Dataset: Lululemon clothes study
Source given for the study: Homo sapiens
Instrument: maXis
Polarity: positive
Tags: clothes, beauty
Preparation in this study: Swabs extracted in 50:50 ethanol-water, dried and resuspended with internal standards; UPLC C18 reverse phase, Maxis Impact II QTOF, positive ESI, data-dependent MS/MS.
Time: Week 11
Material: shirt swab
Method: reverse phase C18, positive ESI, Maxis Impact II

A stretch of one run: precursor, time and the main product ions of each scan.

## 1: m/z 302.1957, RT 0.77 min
m/z | Relative
86.0938 | 59
102.0946 | 112
103.0961 | 57
107.0707 | 70
123.1179 | 110
127.0745 | 55
132.0682 | 48
140.0725 | 59
148.0602 | 66
158.0469 | 59
162.0780 | 66
169.0631 | 46
171.0628 | 53
174.0213 | 81
184.1772 | 48
186.0902 | 48
192.1618 | 79
203.0677 | 68
218.8699 | 64
221.0649 | 51
223.8088 | 62
226.0608 | 57
238.0120 | 40
238.0858 | 37
241.9950 | 70
252.9942 | 70
254.0437 | 48
259.9948 | 95
278.9428 | 55
283.0824 | 66
284.1019 | 40
293.9948 | 44
294.2646 | 46
300.6945 | 37
302.1974 | 1000

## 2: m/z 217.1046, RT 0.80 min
m/z | Relative
97.1033 | 190
139.0677 | 143
141.1254 | 125
151.0408 | 95
170.0845 | 202
173.0923 | 107
175.0418 | 220
179.0030 | 185
185.0210 | 190
193.0043 | 125
199.0743 | 149
200.0393 | 131
217.1018 | 1000

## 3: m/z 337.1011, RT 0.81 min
m/z | Relative
97.0287 | 184
129.1005 | 132
177.1109 | 171
181.0872 | 125
182.0802 | 112
192.1007 | 178
208.1329 | 204
215.1379 | 164
223.9395 | 191
233.1272 | 171
236.1258 | 158
248.1077 | 86
251.0683 | 204
255.2254 | 105
262.0212 | 171
262.8148 | 204
266.1702 | 151
275.0710 | 197
287.1034 | 151
291.9559 | 171
300.1279 | 132
302.1876 | 86
313.9915 | 145
317.0123 | 184
337.1042 | 1000

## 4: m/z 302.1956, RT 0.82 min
m/z | Relative
101.0237 | 69
102.0907 | 192
109.0682 | 84
114.0649 | 76
122.0998 | 54
123.1125 | 199
125.0975 | 84
135.0437 | 96
139.0723 | 67
147.0415 | 84
155.0838 | 62
157.0816 | 64
159.0496 | 67
163.0705 | 62
169.0808 | 106
169.1249 | 47
184.0768 | 67
186.0898 | 64
191.0504 | 59
202.1035 | 69
207.0654 | 62
212.0962 | 49
215.1466 | 69
221.0621 | 89
221.0995 | 54
222.0688 | 54
222.9868 | 52
224.0169 | 52
245.1148 | 59
249.1879 | 74
266.1442 | 67
283.1656 | 76
285.9640 | 81
286.1614 | 79
294.0830 | 84
302.1959 | 1000

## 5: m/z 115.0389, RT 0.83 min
m/z | Relative
86.1121 | 561
115.0383 | 1000

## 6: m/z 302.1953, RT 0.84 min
m/z | Relative
102.0935 | 567
103.0896 | 119
112.0751 | 144
123.1213 | 186
128.1032 | 150
138.0570 | 124
145.0527 | 144
157.1163 | 88
168.0359 | 88
179.0319 | 150
179.1172 | 113
180.0779 | 124
184.1628 | 129
194.1094 | 77
202.1133 | 299
203.1236 | 124
205.0468 | 150
206.0347 | 108
207.0564 | 139
217.7832 | 52
221.0583 | 191
222.0624 | 113
237.1117 | 98
238.1432 | 62
244.1643 | 108
245.0863 | 113
246.1474 | 139
247.1514 | 67
261.1188 | 113
263.0209 | 124
264.3274 | 67
294.0448 | 82
300.1583 | 186
302.1956 | 1000

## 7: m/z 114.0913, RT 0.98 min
m/z | Relative
113.0221 | 83
113.0814 | 103
114.0194 | 99
114.0915 | 1000
114.1151 | 95

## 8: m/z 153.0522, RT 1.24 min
m/z | Relative
93.0359 | 283
106.9884 | 292
134.9863 | 239
135.1067 | 239
136.0760 | 212
137.0791 | 283
153.0554 | 1000

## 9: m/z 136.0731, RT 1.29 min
m/z | Relative
89.0561 | 241
91.0545 | 361
136.0744 | 1000

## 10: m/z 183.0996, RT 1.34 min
m/z | Relative
88.9309 | 86
107.9564 | 141
113.9787 | 178
123.0833 | 151
130.9650 | 114
137.0974 | 108
138.0644 | 157
140.0629 | 97
142.9531 | 151
143.9525 | 173
159.9680 | 200
160.9718 | 114
165.0908 | 184
167.0723 | 108
167.1058 | 200
177.9841 | 270
183.0977 | 1000

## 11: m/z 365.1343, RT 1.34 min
m/z | Relative
114.0319 | 172
117.0932 | 164
143.1103 | 107
144.0887 | 205
146.0676 | 279
167.0852 | 197
183.0975 | 164
188.0681 | 312
190.0889 | 188
202.0556 | 197
205.0616 | 180
205.1016 | 213
214.9336 | 180
229.0526 | 197
229.0978 | 156
230.0810 | 229
235.9638 | 188
247.1333 | 188
251.0306 | 164
251.1195 | 188
252.0956 | 213
253.1586 | 213
259.0064 | 197
265.1414 | 172
277.7332 | 49
281.1187 | 221
293.1653 | 164
314.0940 | 246
330.1085 | 139
348.0129 | 139
348.1541 | 139
349.1395 | 279
350.1300 | 156
351.1854 | 49
365.1339 | 1000

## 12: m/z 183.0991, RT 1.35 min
m/z | Relative
83.0880 | 114
95.0770 | 59
97.9658 | 160
121.1006 | 122
123.0456 | 93
123.0832 | 160
131.9695 | 80
136.1173 | 135
138.0947 | 122
139.0347 | 118
141.9617 | 105
150.0121 | 139
150.9404 | 110
159.9651 | 97
164.1072 | 84
165.0832 | 51
177.9812 | 80
183.0982 | 1000

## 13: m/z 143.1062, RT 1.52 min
m/z | Relative
84.9603 | 261
85.0695 | 284
88.9517 | 250
97.0682 | 273
97.0976 | 296
120.0207 | 239
124.9776 | 193
125.0953 | 1000
127.8548 | 386

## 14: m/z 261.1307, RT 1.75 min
m/z | Relative
95.0810 | 74
110.0711 | 77
113.0622 | 93
114.0554 | 62
137.0695 | 71
139.0350 | 49
142.0617 | 77
156.0827 | 93
156.1399 | 96
160.0561 | 62
188.0677 | 71
198.9567 | 65
201.1283 | 80
207.0945 | 56
207.1407 | 74
217.1732 | 86
225.1186 | 74
225.1460 | 71
225.2321 | 80
227.1280 | 93
234.0590 | 74
240.9211 | 43
242.1499 | 74
242.7731 | 46
243.1334 | 59
244.1559 | 68
245.1028 | 86
261.1296 | 1000

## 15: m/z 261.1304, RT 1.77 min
m/z | Relative
101.8542 | 52
102.0855 | 46
118.0499 | 42
129.0576 | 46
160.0492 | 72
169.0629 | 24
172.0956 | 52
183.1380 | 62
188.0730 | 70
200.1240 | 54
202.8887 | 48
216.1207 | 30
225.1393 | 50
225.1692 | 80
227.1218 | 58
239.1253 | 44
243.0647 | 50
243.1424 | 62
246.0826 | 40
257.0966 | 18
261.1311 | 1000

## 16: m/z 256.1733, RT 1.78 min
m/z | Relative
86.0956 | 164
107.0438 | 172
123.0789 | 284
136.1221 | 276
163.0748 | 405
178.1037 | 345
195.0823 | 181
215.1031 | 233
219.2145 | 164
239.1441 | 1000
240.1577 | 224
241.0353 | 172

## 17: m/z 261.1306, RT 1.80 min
m/z | Relative
101.0479 | 59
110.0731 | 61
116.0719 | 67
120.0860 | 53
142.0521 | 65
153.0915 | 43
155.1162 | 51
160.0257 | 57
161.0932 | 18
188.1003 | 39
207.0943 | 45
218.8696 | 51
225.1453 | 43
227.1428 | 51
228.1674 | 39
230.9070 | 41
233.0667 | 34
242.1745 | 43
242.9871 | 34
243.0771 | 37
243.1237 | 41
243.1796 | 43
245.1245 | 39
246.1814 | 55
261.1324 | 1000

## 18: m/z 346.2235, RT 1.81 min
m/z | Relative
105.0300 | 105
116.0654 | 90
124.1284 | 105
127.1462 | 85
130.1049 | 70
139.0349 | 150
145.0226 | 105
146.1134 | 115
152.0633 | 115
155.1187 | 155
162.0576 | 210
163.0758 | 185
164.0768 | 145
165.1269 | 60
173.8216 | 50
175.1172 | 240
185.1729 | 100
224.1364 | 130
226.0845 | 65
233.0764 | 125
247.0645 | 75
251.1096 | 115
270.0737 | 190
286.1866 | 130
309.1583 | 55
311.2277 | 120
312.1172 | 135
328.1828 | 180
329.1323 | 90
343.8497 | 115
346.2220 | 1000

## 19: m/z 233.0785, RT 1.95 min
m/z | Relative
87.0963 | 246
97.0563 | 161
139.0467 | 203
145.0538 | 144
158.1269 | 119
194.0212 | 271
219.1438 | 169
233.0791 | 1000

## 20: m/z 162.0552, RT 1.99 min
m/z | Relative
84.9589 | 104
120.9732 | 163
143.9568 | 111
143.9951 | 111
144.1026 | 126
145.0868 | 237
162.0537 | 1000

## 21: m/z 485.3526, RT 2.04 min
m/z | Relative
102.0912 | 230
111.0340 | 167
128.1089 | 163
169.1325 | 103
172.0744 | 87
173.0869 | 151
184.1713 | 131
185.1645 | 91
187.1071 | 95
208.1068 | 99
213.1386 | 83
230.0329 | 83
232.0276 | 87
238.1281 | 91
261.1128 | 107
267.1521 | 127
282.0840 | 115
283.1487 | 99
296.0943 | 83
296.1201 | 83
297.1061 | 111
301.1808 | 91
302.1931 | 187
302.1998 | 226
303.1921 | 135
324.0572 | 91
383.1942 | 119
395.1290 | 95
395.1765 | 115
405.0594 | 91
425.3105 | 87
428.2027 | 87
462.7255 | 95
481.6528 | 135
483.2531 | 103
485.3575 | 1000

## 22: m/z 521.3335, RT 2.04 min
m/z | Relative
101.0597 | 178
102.0954 | 149
103.0938 | 134
130.0547 | 188
182.0101 | 158
184.1682 | 124
194.9957 | 134
201.1267 | 144
225.1030 | 153
230.1174 | 134
262.1822 | 139
267.1391 | 124
285.1158 | 183
292.0883 | 129
293.0592 | 144
302.1320 | 149
302.2065 | 228
305.1858 | 203
327.2161 | 163
337.1062 | 153
343.1737 | 134
360.1080 | 144
366.2219 | 144
419.1601 | 178
444.2028 | 129
449.2199 | 153
468.2380 | 183
485.2767 | 173
485.3589 | 1000
486.3557 | 748
492.5617 | 139
503.2308 | 129
504.7374 | 223
514.3439 | 149
515.2657 | 188
515.7269 | 139

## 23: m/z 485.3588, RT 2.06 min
m/z | Relative
86.0955 | 232
102.0954 | 260
110.0709 | 183
123.1074 | 211
139.1123 | 204
150.0439 | 176
160.1113 | 183
175.1112 | 260
185.1754 | 211
188.1111 | 218
197.1319 | 239
225.1182 | 239
231.0944 | 232
279.1585 | 183
282.0307 | 246
283.1434 | 176
289.0977 | 176
302.1914 | 324
305.1861 | 183
308.0805 | 197
312.1451 | 169
312.1873 | 176
323.2084 | 169
326.1473 | 176
350.1186 | 169
357.1856 | 204
377.6904 | 183
416.1406 | 197
465.1752 | 225
466.1722 | 225
467.1573 | 169
469.7003 | 169
471.5754 | 197
482.7245 | 176
483.1490 | 183
485.3604 | 1000

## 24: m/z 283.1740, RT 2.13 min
m/z | Relative
86.0955 | 121
89.0626 | 382
109.0662 | 158
114.0680 | 194
118.0519 | 182
121.0633 | 151
127.1147 | 212
133.0861 | 370
135.0784 | 164
139.0723 | 176
169.1016 | 97
177.1170 | 358
180.1050 | 139
187.1127 | 206
201.0545 | 242
207.1056 | 103
225.1032 | 151
227.1395 | 79
239.1712 | 121
253.0855 | 158
265.0926 | 79
265.1444 | 139
265.1704 | 158
267.1197 | 127
267.1653 | 133
283.1768 | 1000

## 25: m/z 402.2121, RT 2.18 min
m/z | Relative
81.0728 | 126
102.0915 | 81
103.0980 | 75
123.1137 | 81
139.0490 | 108
145.0537 | 81
157.0967 | 72
175.1078 | 78
183.1432 | 105
184.0985 | 81
185.0834 | 93
195.1295 | 69
202.0800 | 87
202.1064 | 647
243.0491 | 81
246.1293 | 130
253.0983 | 87
257.1220 | 84
257.1827 | 72
270.1522 | 90
281.1320 | 69
306.0461 | 78
316.1727 | 93
321.1532 | 84
332.0325 | 75
343.2405 | 84
345.1211 | 69
348.0983 | 81
380.2959 | 96
384.1621 | 87
385.2225 | 81
385.7055 | 75
387.2362 | 72
400.2077 | 295
400.2606 | 181
402.2149 | 1000

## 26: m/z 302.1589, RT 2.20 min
m/z | Relative
82.0996 | 66
85.0286 | 104
91.0559 | 92
94.0561 | 75
95.0709 | 78
105.0623 | 81
107.0844 | 205
115.0396 | 78
115.0908 | 72
121.0717 | 75
122.0334 | 72
124.1141 | 95
125.0904 | 84
125.1149 | 92
137.0595 | 242
138.0639 | 78
145.9828 | 69
152.1082 | 86
157.1311 | 69
158.1187 | 69
170.1163 | 349
171.0802 | 89
177.0441 | 81
181.0626 | 98
185.0584 | 75
190.0273 | 75
204.1436 | 101
206.1145 | 81
208.0863 | 75
209.0670 | 107
209.1620 | 104
231.1270 | 86
241.0838 | 78
268.0669 | 101
285.0647 | 75
302.1600 | 1000

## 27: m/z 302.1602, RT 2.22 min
m/z | Relative
102.9664 | 166
107.0951 | 198
120.0813 | 198
122.0358 | 248
123.0830 | 210
124.1148 | 140
125.1018 | 198
132.0907 | 140
137.0594 | 344
138.1039 | 198
144.0860 | 191
147.1186 | 134
155.0786 | 191
158.0889 | 198
170.1180 | 274
171.1195 | 248
177.9996 | 172
185.0804 | 191
186.0842 | 217
201.1616 | 146
213.0251 | 178
213.1123 | 146
220.9571 | 159
225.0768 | 185
231.1759 | 146
239.1956 | 134
244.1240 | 159
250.0466 | 248
255.9987 | 134
268.0739 | 198
270.0731 | 318
270.1975 | 166
280.1306 | 236
282.1006 | 191
284.1312 | 140
302.1636 | 1000

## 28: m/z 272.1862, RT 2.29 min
m/z | Relative
123.0461 | 83
136.9509 | 127
153.0894 | 94
160.9975 | 69
171.1178 | 87
178.0935 | 98
179.1022 | 69
183.1088 | 54
186.1340 | 65
191.0649 | 91
193.1434 | 80
195.1023 | 76
203.0964 | 98
209.0915 | 76
225.0921 | 69
229.1166 | 98
232.9943 | 76
235.1057 | 98
237.1468 | 80
244.1564 | 116
247.0120 | 36
253.1562 | 72
254.1870 | 76
255.1563 | 112
256.0670 | 54
256.1626 | 112
272.1847 | 1000

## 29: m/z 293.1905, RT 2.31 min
m/z | Relative
86.0901 | 86
101.0580 | 71
102.0917 | 408
103.0962 | 130
120.0752 | 77
123.1168 | 506
124.1241 | 104
127.0768 | 80
149.1308 | 112
153.1188 | 104
162.0776 | 83
162.9311 | 86
163.0938 | 71
191.1016 | 95
193.1384 | 473
194.1437 | 92
202.0502 | 109
202.1069 | 1000
203.0762 | 107
203.0961 | 77
207.0630 | 80
223.1330 | 112
228.1215 | 142
230.1181 | 71
237.0360 | 92
237.1311 | 68
241.1655 | 121
249.1225 | 80
259.1333 | 92
263.1383 | 98
275.0914 | 74
276.1891 | 101
279.1358 | 68
293.1932 | 902

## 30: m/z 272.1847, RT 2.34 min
m/z | Relative
84.9610 | 200
99.0657 | 219
102.0713 | 238
123.0810 | 375
123.1172 | 406
129.0507 | 244
137.0927 | 125
141.0995 | 156
155.0491 | 150
171.1224 | 169
177.0394 | 144
177.0739 | 150
177.1057 | 119
184.0985 | 137
189.0875 | 131
191.1083 | 75
192.1311 | 44
195.1016 | 162
202.1067 | 625
210.1576 | 112
211.2155 | 56
218.1630 | 169
237.1031 | 100
245.1399 | 156
253.1141 | 194
253.1440 | 144
253.1775 | 162
255.2414 | 137
258.1698 | 262
266.1451 | 156
272.1847 | 1000

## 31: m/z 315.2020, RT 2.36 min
m/z | Relative
99.0420 | 199
101.0258 | 141
102.0895 | 147
105.0335 | 410
109.0621 | 179
115.0421 | 212
118.0844 | 224
123.1209 | 167
130.0504 | 167
132.1093 | 199
138.0761 | 186
143.1079 | 179
149.0593 | 744
150.0672 | 199
153.0915 | 205
158.0392 | 179
158.0893 | 199
163.0198 | 173
167.0697 | 346
177.1137 | 224
194.0517 | 186
195.0350 | 167
205.0702 | 147
205.0902 | 237
212.0529 | 141
219.0965 | 147
229.0978 | 147
236.0923 | 192
239.1252 | 173
240.1271 | 186
253.0730 | 147
279.1122 | 224
286.0619 | 160
295.0232 | 173
313.1615 | 333
315.2061 | 1000

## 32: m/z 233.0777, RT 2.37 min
m/z | Relative
102.0553 | 175
124.9818 | 117
135.0739 | 188
139.1147 | 227
168.1371 | 136
171.0886 | 136
181.0847 | 162
189.1259 | 136
197.0817 | 234
197.1376 | 214
213.0778 | 208
217.1054 | 266
233.0784 | 1000

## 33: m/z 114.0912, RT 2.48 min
m/z | Relative
95.0013 | 104
114.0921 | 1000

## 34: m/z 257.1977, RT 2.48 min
m/z | Relative
76.0394 | 1000
93.0682 | 820
95.0815 | 898
102.0924 | 641
107.0849 | 718
110.1106 | 872
111.0425 | 436
111.0656 | 692
123.1141 | 564
128.1068 | 590
130.1197 | 872
143.0863 | 487
156.1346 | 462
163.0782 | 308
163.1138 | 667
175.0708 | 539
177.0897 | 846
177.1241 | 487
195.0014 | 436
199.8027 | 436
202.1007 | 564
207.1973 | 616
223.0641 | 308
224.1362 | 692
233.0451 | 641
235.8932 | 872
238.1037 | 616
239.1281 | 308
241.1402 | 564
241.2825 | 872

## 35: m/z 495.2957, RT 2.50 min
m/z | Relative
105.0321 | 146
112.1133 | 142
144.0648 | 128
153.0545 | 133
155.0839 | 133
155.1162 | 124
173.0845 | 159
189.0931 | 137
201.1240 | 128
212.0036 | 142
225.0899 | 119
233.0818 | 150
237.0971 | 155
243.1299 | 142
247.1521 | 159
253.0857 | 128
265.1204 | 159
271.0958 | 119
281.1287 | 124
296.1223 | 119
304.1192 | 173
311.1679 | 150
369.1744 | 146
382.7194 | 124
385.1934 | 128
394.2197 | 133
419.1853 | 155
452.2564 | 177
461.1982 | 177
464.7075 | 195
466.2787 | 173
467.2847 | 124
484.7134 | 137
486.9345 | 164
493.5663 | 137
495.2968 | 1000

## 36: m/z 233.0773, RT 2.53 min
m/z | Relative
101.0578 | 265
121.0853 | 230
179.0749 | 150
186.1442 | 230
191.1358 | 177
192.0786 | 257
196.1362 | 274
199.1306 | 212
214.1447 | 292
218.0335 | 257
231.1286 | 248
233.0800 | 1000

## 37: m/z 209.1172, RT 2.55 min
m/z | Relative
87.0422 | 537
99.0457 | 593
105.0344 | 1000
105.0624 | 333
107.0868 | 519
119.0470 | 407
119.0892 | 481
120.0813 | 593
125.0550 | 519
131.1266 | 593
145.0678 | 500
149.0515 | 537
149.0961 | 500
149.1327 | 463
154.0981 | 556
157.1014 | 500
173.0946 | 704
173.1294 | 667
177.0550 | 389
191.0777 | 593
191.1075 | 537
191.1411 | 704
192.1391 | 296
193.1064 | 444
209.1172 | 963

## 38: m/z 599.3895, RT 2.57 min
m/z | Relative
84.0822 | 225
102.0935 | 219
115.0763 | 232
141.0664 | 292
148.0576 | 185
173.0819 | 238
187.0856 | 238
213.1243 | 185
234.1075 | 205
245.1150 | 179
276.1300 | 185
283.1548 | 324
297.1649 | 271
298.2029 | 305
323.1513 | 219
330.1627 | 179
337.1149 | 219
344.1636 | 179
351.1779 | 238
354.1848 | 258
365.1295 | 225
372.2072 | 179
388.7426 | 199
411.1913 | 245
411.2842 | 185
415.2273 | 199
461.1382 | 199
487.1630 | 212
527.2971 | 285
555.2282 | 185
561.5765 | 305
570.7835 | 285
593.2964 | 258
595.7681 | 185
597.8114 | 298
599.3890 | 1000

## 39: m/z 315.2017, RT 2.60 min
m/z | Relative
86.1012 | 195
95.0889 | 241
102.0877 | 271
102.1138 | 226
105.0318 | 188
107.0852 | 203
109.0560 | 263
109.1039 | 195
124.0443 | 248
124.1152 | 203
125.0956 | 248
127.0836 | 263
130.0529 | 233
134.0946 | 203
143.1034 | 226
149.0598 | 1000
149.1065 | 195
150.0637 | 248
158.0820 | 248
165.0529 | 301
170.1213 | 211
185.1298 | 173
186.1338 | 188
196.1243 | 248
197.0485 | 248
212.0968 | 173
219.0910 | 180
227.1161 | 195
255.1051 | 180
256.0284 | 218
261.1458 | 195
280.1183 | 218
296.1056 | 211
298.1687 | 173
299.1564 | 248
300.2252 | 241

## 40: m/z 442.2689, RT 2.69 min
m/z | Relative
102.0917 | 204
112.0456 | 145
120.0878 | 156
123.0808 | 210
129.1048 | 172
156.0821 | 188
161.0851 | 199
168.0773 | 194
171.0830 | 183
181.0548 | 167
185.1155 | 161
205.1351 | 204
206.1165 | 538
211.0994 | 226
225.1128 | 215
235.1441 | 156
255.0850 | 156
257.1662 | 151
266.0869 | 247
267.1577 | 183
269.1803 | 151
270.0632 | 151
275.0903 | 156
276.2050 | 274
277.1884 | 151
291.1902 | 161
296.1043 | 156
303.1502 | 167
313.1093 | 194
351.1232 | 151
363.0690 | 151
373.2675 | 151
385.6772 | 172
425.2426 | 172
425.3224 | 151
442.2691 | 1000
